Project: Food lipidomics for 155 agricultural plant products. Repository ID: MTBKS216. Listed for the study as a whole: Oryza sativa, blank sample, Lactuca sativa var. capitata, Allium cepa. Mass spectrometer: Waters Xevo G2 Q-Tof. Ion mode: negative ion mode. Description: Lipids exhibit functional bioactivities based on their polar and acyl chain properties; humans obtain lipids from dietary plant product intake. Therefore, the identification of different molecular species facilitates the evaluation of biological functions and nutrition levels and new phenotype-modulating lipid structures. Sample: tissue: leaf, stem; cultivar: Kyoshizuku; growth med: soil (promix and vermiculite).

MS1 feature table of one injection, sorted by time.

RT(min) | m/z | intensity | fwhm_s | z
0.04 | 100.935 | 4.0e2 | 2 | -
0.05 | 206.973 | 3.0e2 | 2 | -
0.06 | 243.896 | 3.7e2 | 3 | -
0.06 | 261.888 | 2.5e2 | 2 | -
0.07 | 206.976 | 2.0e2 | 2 | -
0.07 | 210.955 | 3.5e2 | 2 | -
0.07 | 168.887 | 3.3e2 | 1 | -
0.07 | 189.862 | 3.1e2 | 4 | -
0.08 | 127.871 | 2.6e2 | 1 | -
0.08 | 125.877 | 2.4e2 | 2 | -
0.08 | 144.882 | 2.4e2 | 2 | -
0.08 | 320.724 | 2.9e2 | 3 | -
0.09 | 162.841 | 5.5e2 | 3 | -
0.09 | 143.865 | 2.2e2 | 4 | -
0.09 | 130.050 | 2.1e2 | 2 | -
0.09 | 320.717 | 4.0e2 | 4 | -
0.09 | 125.880 | 1.9e2 | 1 | -
0.10 | 223.839 | 2.7e2 | 2 | -
0.10 | 297.874 | 2.6e2 | 3 | -
0.10 | 261.892 | 2.3e2 | 1 | -
0.10 | 255.826 | 7.7e2 | 6 | -
0.10 | 257.822 | 6.0e2 | 2 | -
0.11 | 257.827 | 2.4e2 | 2 | -
0.11 | 148.050 | 2.6e2 | 1 | -
0.12 | 160.847 | 2.8e2 | 2 | -
0.12 | 243.901 | 3.4e2 | 2 | -
0.12 | 206.973 | 3.2e2 | 4 | -
0.13 | 122.900 | 2.0e2 | 4 | -
0.14 | 189.858 | 3.7e2 | 2 | -
0.14 | 160.841 | 4.2e2 | 6 | -
0.14 | 322.718 | 3.7e2 | 3 | -
0.14 | 178.985 | 2.6e2 | 3 | -
0.14 | 207.842 | 2.1e2 | 3 | -
0.14 | 164.838 | 2.2e2 | 1 | -
0.15 | 178.978 | 2.9e2 | 3 | -
0.15 | 134.866 | 2.6e2 | 1 | -
0.15 | 261.896 | 5.6e2 | 1 | -
0.15 | 125.876 | 5.1e2 | 3 | -
0.15 | 187.866 | 3.4e2 | 4 | -
0.15 | 303.942 | 2.0e2 | 4 | -
